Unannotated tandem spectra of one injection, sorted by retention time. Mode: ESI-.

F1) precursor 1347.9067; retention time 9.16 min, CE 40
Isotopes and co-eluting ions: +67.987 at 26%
mass=99.9824;height=18
mass=145.1637;height=18
mass=179.9621;height=19
mass=190.8346;height=22
mass=213.0228;height=18
mass=241.8761;height=21
mass=279.2327;height=82
mass=281.2482;height=48
mass=300.9677;height=62
mass=301.0108;height=89
mass=504.3090;height=100
mass=709.8848;height=26
mass=710.0049;height=23
mass=768.5560;height=87
mass=971.3112;height=24

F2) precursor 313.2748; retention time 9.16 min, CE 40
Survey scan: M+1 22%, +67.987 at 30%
mass=74.9901;height=6
mass=91.0211;height=16
mass=140.9975;height=2
mass=176.9607;height=3
mass=216.9910;height=3
mass=252.9917;height=4
mass=264.9907;height=3
mass=272.9998;height=8
mass=293.0065;height=5
mass=300.9672;height=9
mass=301.0116;height=12
mass=311.2599;height=2
mass=313.2749;height=100

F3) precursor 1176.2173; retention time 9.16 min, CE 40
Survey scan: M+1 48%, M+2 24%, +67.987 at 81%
mass=108.9676;height=19
mass=144.0425;height=20
mass=300.9995;height=100
mass=710.8928;height=33
mass=857.6033;height=22

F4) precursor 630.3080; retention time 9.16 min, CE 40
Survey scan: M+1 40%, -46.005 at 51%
mass=60.8958;height=6
mass=110.9747;height=100
mass=132.1333;height=6
mass=233.8022;height=8
mass=300.9807;height=36

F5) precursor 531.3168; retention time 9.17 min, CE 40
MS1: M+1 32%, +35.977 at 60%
mass=118.0621;height=10
mass=168.0205;height=12
mass=174.9581;height=10
mass=177.0743;height=9
mass=279.2365;height=31
mass=300.9922;height=100

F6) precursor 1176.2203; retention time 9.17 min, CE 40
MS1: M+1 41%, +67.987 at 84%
mass=102.9959;height=15
mass=122.9763;height=19
mass=229.7337;height=18
mass=246.1735;height=15
mass=300.9870;height=100
mass=710.9835;height=18
mass=828.6851;height=16
mass=876.8015;height=18

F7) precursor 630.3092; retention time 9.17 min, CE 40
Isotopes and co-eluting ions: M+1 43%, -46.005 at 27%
mass=91.8642;height=6
mass=91.9592;height=4
mass=110.9746;height=100
mass=153.0293;height=5
mass=300.9818;height=35

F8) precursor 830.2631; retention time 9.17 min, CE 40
mass=164.0981;height=13
mass=279.2364;height=43
mass=280.2385;height=17
mass=281.2498;height=34
mass=282.2539;height=30
mass=300.9839;height=100
mass=575.8519;height=20
mass=710.1035;height=34

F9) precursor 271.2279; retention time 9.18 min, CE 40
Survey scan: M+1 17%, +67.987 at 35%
mass=59.0127;height=72
mass=202.9941;height=2
mass=204.9908;height=2
mass=225.2243;height=3
mass=230.9890;height=2
mass=250.9975;height=3
mass=271.2281;height=100

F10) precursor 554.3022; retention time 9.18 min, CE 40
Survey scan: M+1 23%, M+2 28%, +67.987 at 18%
mass=56.0339;height=3
mass=78.9577;height=12
mass=152.9963;height=4
mass=168.0440;height=2
mass=224.0712;height=4
mass=279.2014;height=3
mass=279.2329;height=87
mass=300.9854;height=13
mass=301.0236;height=2
mass=504.1869;height=3
mass=504.3098;height=100

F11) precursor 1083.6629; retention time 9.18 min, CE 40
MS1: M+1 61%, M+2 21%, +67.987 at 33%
mass=159.0524;height=6
mass=224.0702;height=9
mass=279.2330;height=91
mass=300.9833;height=68
mass=398.2333;height=6
mass=504.3092;height=100
mass=564.3369;height=14
mass=712.2384;height=16
mass=872.7618;height=7

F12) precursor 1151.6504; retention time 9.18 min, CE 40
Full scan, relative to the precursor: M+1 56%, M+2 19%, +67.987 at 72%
mass=112.9844;height=81
mass=267.0048;height=8
mass=279.2352;height=8
mass=300.9902;height=100
mass=713.1054;height=33

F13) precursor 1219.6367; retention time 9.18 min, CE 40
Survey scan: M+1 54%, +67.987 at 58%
mass=112.9846;height=100
mass=134.9505;height=5
mass=164.0093;height=6
mass=180.9716;height=22
mass=230.8507;height=6
mass=241.7963;height=6
mass=279.2333;height=6
mass=300.9653;height=23
mass=301.0093;height=40
mass=308.1277;height=6
mass=324.9467;height=5
mass=400.2858;height=6
mass=504.3070;height=7
mass=714.0587;height=12
mass=714.2033;height=11

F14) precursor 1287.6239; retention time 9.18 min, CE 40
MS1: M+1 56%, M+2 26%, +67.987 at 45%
mass=106.9360;height=9
mass=112.9847;height=100
mass=143.9313;height=8
mass=158.9890;height=10
mass=180.9723;height=17
mass=248.9607;height=22
mass=279.2331;height=10
mass=300.9724;height=67
mass=301.0173;height=36
mass=391.7634;height=9
mass=715.2729;height=29

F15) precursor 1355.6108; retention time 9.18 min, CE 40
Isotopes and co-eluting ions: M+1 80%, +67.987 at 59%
mass=112.9847;height=100
mass=159.0587;height=15
mass=180.9723;height=31
mass=248.9600;height=75
mass=301.0024;height=70
mass=341.8924;height=17
mass=368.2949;height=17
mass=592.7829;height=17

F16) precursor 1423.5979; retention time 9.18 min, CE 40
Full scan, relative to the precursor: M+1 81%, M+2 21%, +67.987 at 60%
mass=112.9840;height=36
mass=122.0920;height=19
mass=123.8293;height=17
mass=128.9562;height=17
mass=173.0820;height=17
mass=248.9618;height=48
mass=300.9132;height=25
mass=300.9713;height=100
mass=301.0331;height=54
mass=301.0858;height=19
mass=716.7664;height=28
mass=717.0130;height=23
mass=1161.5420;height=22

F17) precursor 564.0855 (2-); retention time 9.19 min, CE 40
mass=78.9579;height=8
mass=152.9950;height=2
mass=168.0420;height=3
mass=213.5571;height=11
mass=224.0688;height=8
mass=279.2329;height=78
mass=301.0077;height=2
mass=504.3098;height=100

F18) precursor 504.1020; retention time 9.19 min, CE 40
mass=78.9579;height=14
mass=152.9952;height=3
mass=168.0424;height=4
mass=224.0691;height=8
mass=242.0803;height=2
mass=279.2331;height=100

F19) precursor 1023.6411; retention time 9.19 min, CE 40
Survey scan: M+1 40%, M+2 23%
mass=78.9585;height=16
mass=160.1899;height=13
mass=220.7755;height=15
mass=279.2344;height=71
mass=301.0021;height=73
mass=328.3399;height=13
mass=339.6823;height=14
mass=408.2690;height=13
mass=443.0321;height=17
mass=504.3073;height=100
mass=710.6520;height=15
mass=822.3231;height=17
mass=950.6336;height=13
mass=975.0750;height=14

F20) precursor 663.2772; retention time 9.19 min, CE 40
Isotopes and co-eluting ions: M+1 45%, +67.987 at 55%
mass=78.9584;height=13
mass=126.0909;height=12
mass=279.2367;height=16
mass=300.9948;height=100
mass=362.3552;height=11
mass=595.2968;height=49

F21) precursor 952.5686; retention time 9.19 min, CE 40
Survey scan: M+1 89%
mass=97.8691;height=18
mass=111.0647;height=23
mass=146.1489;height=22
mass=152.9964;height=54
mass=202.9565;height=21
mass=221.7504;height=27
mass=300.9908;height=100
mass=433.2429;height=43
mass=886.1299;height=22

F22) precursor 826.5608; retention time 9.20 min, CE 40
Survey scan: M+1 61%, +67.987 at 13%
mass=62.7125;height=16
mass=85.6001;height=8
mass=95.1802;height=7
mass=95.6111;height=7
mass=121.5815;height=7
mass=279.2333;height=54
mass=300.9956;height=100
mass=356.5877;height=8
mass=366.6375;height=8
mass=716.6283;height=20

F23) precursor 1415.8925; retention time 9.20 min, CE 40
mass=300.9919;height=100
mass=562.8467;height=33
mass=593.4471;height=31
mass=786.8558;height=34
mass=1082.8690;height=35

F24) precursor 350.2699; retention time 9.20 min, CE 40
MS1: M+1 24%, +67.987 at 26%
mass=88.0392;height=100
mass=300.9875;height=3
mass=350.2702;height=79

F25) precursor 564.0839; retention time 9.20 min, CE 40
mass=56.0341;height=4
mass=78.9587;height=10
mass=224.0688;height=8
mass=242.0838;height=2
mass=279.2330;height=84
mass=300.9933;height=3
mass=504.2325;height=3
mass=504.3096;height=100

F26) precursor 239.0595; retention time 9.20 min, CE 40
mass=74.9896;height=6
mass=91.0209;height=6
mass=102.9559;height=3
mass=149.0086;height=3
mass=222.9941;height=3
mass=223.0049;height=4
mass=223.0280;height=100

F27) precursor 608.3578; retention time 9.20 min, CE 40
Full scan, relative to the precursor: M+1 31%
mass=89.0232;height=100
mass=137.0941;height=9
mass=279.9522;height=9
mass=292.7281;height=9
mass=300.9865;height=57
mass=329.8138;height=9
mass=504.3204;height=18

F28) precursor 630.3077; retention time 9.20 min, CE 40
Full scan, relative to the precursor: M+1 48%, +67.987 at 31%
mass=95.0045;height=5
mass=110.9747;height=100
mass=112.0483;height=5
mass=141.8677;height=4
mass=289.0690;height=5
mass=300.9892;height=26
mass=393.2532;height=4
mass=399.8008;height=5
mass=416.4050;height=5

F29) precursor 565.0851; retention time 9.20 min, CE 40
mass=78.9579;height=18
mass=152.9951;height=4
mass=168.0426;height=3
mass=224.0695;height=10
mass=279.1835;height=2
mass=279.2008;height=3
mass=279.2331;height=100
mass=280.2365;height=25
mass=300.9937;height=4
mass=504.3101;height=50
mass=505.3133;height=44

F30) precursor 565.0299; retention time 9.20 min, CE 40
mass=56.0340;height=3
mass=78.9579;height=17
mass=152.9968;height=4
mass=168.0438;height=4
mass=224.0689;height=9
mass=242.0839;height=3
mass=279.2014;height=4
mass=279.2331;height=100
mass=280.2365;height=11
mass=300.9865;height=8
mass=504.2301;height=2
mass=504.3101;height=100
mass=505.3132;height=20

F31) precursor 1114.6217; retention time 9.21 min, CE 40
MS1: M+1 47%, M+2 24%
mass=243.0393;height=24
mass=300.9736;height=100
mass=301.0159;height=49
mass=523.8114;height=20
mass=595.2985;height=48
mass=598.6804;height=22
mass=604.1767;height=21
mass=710.7609;height=56

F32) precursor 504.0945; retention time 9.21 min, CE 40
mass=78.9579;height=20
mass=152.9951;height=3
mass=168.0422;height=4
mass=213.8561;height=10
mass=224.0693;height=8
mass=242.0798;height=3
mass=279.2331;height=100
mass=300.9841;height=2

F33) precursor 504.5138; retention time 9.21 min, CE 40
mass=78.9579;height=16
mass=152.9951;height=2
mass=168.0426;height=3
mass=224.0691;height=8
mass=279.2330;height=100

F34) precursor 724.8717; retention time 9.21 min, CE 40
mass=79.8821;height=6
mass=166.0385;height=7
mass=295.6988;height=7
mass=300.9875;height=100
mass=469.8909;height=7
mass=525.6080;height=8
mass=529.9496;height=7
mass=594.7740;height=8
mass=716.6674;height=13
mass=716.8154;height=18

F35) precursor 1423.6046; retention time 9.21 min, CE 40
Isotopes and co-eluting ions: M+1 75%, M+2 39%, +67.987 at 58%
mass=112.9840;height=62
mass=248.9605;height=57
mass=300.9941;height=100
mass=431.1260;height=19

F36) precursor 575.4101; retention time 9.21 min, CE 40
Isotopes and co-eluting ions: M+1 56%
mass=133.0284;height=28
mass=193.0519;height=9
mass=279.2375;height=24
mass=294.7833;height=6
mass=300.9771;height=31
mass=507.2800;height=23
mass=560.3983;height=20
mass=575.4107;height=100

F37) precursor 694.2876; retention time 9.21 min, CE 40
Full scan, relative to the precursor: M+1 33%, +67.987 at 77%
mass=174.9574;height=64
mass=300.9748;height=100
mass=301.0317;height=84
mass=372.0384;height=70
mass=614.7136;height=58

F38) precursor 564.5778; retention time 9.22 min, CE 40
mass=56.0338;height=4
mass=78.9579;height=12
mass=152.9968;height=3
mass=168.0444;height=2
mass=213.8324;height=2
mass=213.8536;height=6
mass=213.8738;height=5
mass=224.0687;height=8
mass=279.2014;height=3
mass=279.2331;height=84
mass=301.0089;height=3
mass=504.3101;height=100

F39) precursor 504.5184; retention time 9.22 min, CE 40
mass=78.9579;height=13
mass=152.9951;height=2
mass=168.0423;height=3
mass=224.0693;height=9
mass=279.2331;height=100
mass=300.9948;height=2

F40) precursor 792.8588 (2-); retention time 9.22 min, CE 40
mass=121.9523;height=18
mass=126.9927;height=17
mass=158.0217;height=16
mass=300.9669;height=73
mass=301.0114;height=100
mass=305.5769;height=16
mass=712.4176;height=48

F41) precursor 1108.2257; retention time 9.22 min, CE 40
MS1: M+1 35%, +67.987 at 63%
mass=111.8606;height=8
mass=212.0448;height=9
mass=215.1803;height=100
mass=228.9410;height=10
mass=246.7453;height=10
mass=267.9384;height=8
mass=301.0070;height=16
mass=309.2168;height=9
mass=385.8833;height=11
mass=489.3424;height=9
mass=536.8215;height=10

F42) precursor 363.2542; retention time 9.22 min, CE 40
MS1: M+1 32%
mass=55.9622;height=2
mass=89.9462;height=2
mass=105.1220;height=2
mass=114.9884;height=3
mass=130.9826;height=14
mass=158.9776;height=23
mass=214.2370;height=2
mass=218.0679;height=2
mass=226.9679;height=9
mass=295.2282;height=14
mass=301.0024;height=14
mass=322.9971;height=2
mass=343.0054;height=4
mass=345.2489;height=5
mass=363.2544;height=100

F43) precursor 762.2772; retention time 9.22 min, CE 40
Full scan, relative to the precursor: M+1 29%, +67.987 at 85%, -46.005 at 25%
mass=81.8992;height=19
mass=146.9610;height=24
mass=150.1018;height=20
mass=191.7860;height=26
mass=192.8926;height=24
mass=300.9752;height=100
mass=301.0166;height=37
mass=362.2757;height=24
mass=422.2918;height=24
mass=710.5157;height=34

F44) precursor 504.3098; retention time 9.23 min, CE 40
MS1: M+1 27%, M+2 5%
mass=78.9579;height=16
mass=152.9950;height=3
mass=168.0423;height=3
mass=224.0691;height=8
mass=242.0790;height=3
mass=279.2331;height=100
mass=300.9883;height=4
mass=504.3103;height=61

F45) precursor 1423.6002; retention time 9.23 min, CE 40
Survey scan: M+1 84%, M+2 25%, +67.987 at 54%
mass=101.9811;height=23
mass=112.9842;height=100
mass=142.1600;height=23
mass=180.9730;height=26
mass=248.9607;height=58
mass=300.9804;height=71
mass=316.9479;height=39
mass=947.8530;height=37
mass=1207.1782;height=25

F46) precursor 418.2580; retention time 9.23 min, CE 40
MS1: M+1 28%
mass=88.0393;height=100
mass=144.9776;height=4
mass=166.0821;height=3
mass=209.7910;height=3
mass=214.2259;height=47
mass=223.2172;height=4
mass=300.9838;height=12
mass=306.0441;height=4
mass=350.2704;height=86
mass=418.2565;height=18

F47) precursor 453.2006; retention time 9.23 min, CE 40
mass=112.9845;height=100
mass=180.9726;height=22
mass=185.0786;height=3
mass=206.0581;height=6
mass=214.7583;height=10
mass=214.7844;height=3
mass=223.1501;height=4
mass=248.9605;height=35
mass=256.2374;height=5
mass=300.9734;height=3
mass=316.9480;height=5
mass=453.2022;height=44

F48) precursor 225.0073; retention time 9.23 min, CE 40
mass=74.9895;height=18
mass=76.9867;height=6
mass=78.9578;height=15
mass=89.0232;height=14
mass=93.0007;height=5
mass=111.0056;height=5
mass=140.9963;height=4
mass=149.0100;height=5
mass=150.9894;height=9
mass=151.0075;height=9
mass=157.0113;height=4
mass=164.9958;height=4
mass=176.9973;height=6
mass=179.0566;height=6
mass=184.9864;height=4
mass=185.0038;height=7
mass=204.9921;height=27
mass=205.0090;height=6
mass=208.9759;height=100
mass=215.9279;height=6
mass=215.9532;height=27
mass=225.0080;height=97

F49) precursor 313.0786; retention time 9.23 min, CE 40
mass=74.9896;height=22
mass=91.0209;height=100
mass=93.0009;height=8
mass=197.0699;height=4
mass=209.0038;height=5
mass=214.1626;height=31
mass=214.1893;height=33
mass=252.9905;height=7
mass=264.9903;height=9
mass=267.2724;height=6
mass=272.9973;height=11
mass=292.9917;height=5
mass=301.0058;height=14

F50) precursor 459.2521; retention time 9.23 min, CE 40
mass=78.9584;height=8
mass=152.9959;height=4
mass=179.0126;height=4
mass=214.0876;height=3
mass=214.1151;height=4
mass=214.1533;height=16
mass=214.1931;height=10
mass=214.2273;height=4
mass=221.7511;height=6
mass=279.2330;height=100
mass=300.9981;height=6
mass=350.9946;height=3
mass=459.2498;height=35

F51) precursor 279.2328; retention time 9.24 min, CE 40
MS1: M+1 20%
mass=279.1631;height=1
mass=279.1851;height=3
mass=279.2003;height=4
mass=279.2330;height=100

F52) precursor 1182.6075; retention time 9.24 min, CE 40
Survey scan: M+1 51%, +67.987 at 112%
mass=133.9612;height=19
mass=301.0040;height=100
mass=545.2957;height=20
mass=708.3854;height=26
mass=710.5641;height=46
mass=1101.7577;height=26

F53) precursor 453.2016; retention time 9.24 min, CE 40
mass=112.9844;height=100
mass=180.9721;height=22
mass=185.0778;height=3
mass=206.0587;height=5
mass=223.1500;height=5
mass=248.9601;height=38
mass=255.2330;height=2
mass=256.2363;height=5
mass=300.9849;height=4
mass=316.9479;height=4
mass=453.2021;height=40

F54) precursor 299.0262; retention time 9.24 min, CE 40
mass=79.9564;height=5
mass=150.9877;height=20
mass=152.9686;height=3
mass=154.9422;height=3
mass=175.9274;height=4
mass=202.9944;height=3
mass=208.9778;height=5
mass=210.0318;height=4
mass=218.9470;height=3
mass=218.9889;height=5
mass=238.9945;height=7
mass=253.2560;height=6
mass=259.0012;height=6
mass=266.9673;height=16
mass=278.9904;height=13
mass=282.9950;height=55
mass=299.0306;height=100

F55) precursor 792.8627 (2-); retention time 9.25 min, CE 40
mass=205.3629;height=11
mass=215.9787;height=100
mass=230.4748;height=11
mass=292.5574;height=11
mass=300.9815;height=20
mass=304.2283;height=13
mass=615.5855;height=13
mass=1024.1493;height=13

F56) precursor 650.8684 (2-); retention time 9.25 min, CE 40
mass=100.9325;height=9
mass=108.9091;height=9
mass=115.5152;height=8
mass=115.9190;height=36
mass=130.9424;height=20
mass=174.9551;height=17
mass=214.8145;height=21
mass=214.8398;height=100
mass=289.3871;height=9
mass=300.9986;height=27
mass=305.7224;height=8
mass=331.5636;height=9
mass=522.3635;height=9
mass=670.2813;height=10
mass=881.6062;height=9

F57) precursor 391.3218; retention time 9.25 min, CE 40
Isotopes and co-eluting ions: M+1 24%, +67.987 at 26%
mass=134.9525;height=2
mass=244.7211;height=2
mass=255.2369;height=2
mass=300.9778;height=8
mass=302.9912;height=2
mass=350.9913;height=3
mass=370.9966;height=2
mass=389.3081;height=3
mass=391.3219;height=100

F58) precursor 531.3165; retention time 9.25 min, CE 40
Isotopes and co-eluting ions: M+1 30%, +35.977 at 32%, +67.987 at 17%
mass=62.0628;height=12
mass=281.2512;height=31
mass=300.9908;height=100
mass=303.2390;height=23
mass=328.7824;height=16
mass=409.9993;height=13
mass=412.8599;height=15
mass=487.4615;height=43

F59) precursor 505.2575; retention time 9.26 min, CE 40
mass=78.9579;height=17
mass=152.9953;height=3
mass=168.0421;height=3
mass=213.7818;height=2
mass=213.8077;height=6
mass=224.0694;height=8
mass=225.0729;height=4
mass=242.0803;height=2
mass=279.2330;height=41
mass=280.2365;height=100

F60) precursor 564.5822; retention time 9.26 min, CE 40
mass=56.0338;height=4
mass=78.9580;height=11
mass=152.9963;height=3
mass=168.0443;height=2
mass=214.7793;height=7
mass=214.8060;height=6
mass=224.0699;height=7
mass=242.0825;height=2
mass=279.2014;height=3
mass=279.2331;height=85
mass=301.0050;height=2
mass=504.3102;height=100

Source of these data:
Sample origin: Triticum aestivum
Mass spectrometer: Thermo Q Exactive HF-X Orbitrap
Extract: 80% methanol
Method: negative polarity, C18
Material: grain
Strain: Zhoumai 22
Sample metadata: chromatography: Reversed phase; Thermo Hypersil GOLD C18 (100 x 2.1mm, 1.9um); cultivar: ZM22
Title: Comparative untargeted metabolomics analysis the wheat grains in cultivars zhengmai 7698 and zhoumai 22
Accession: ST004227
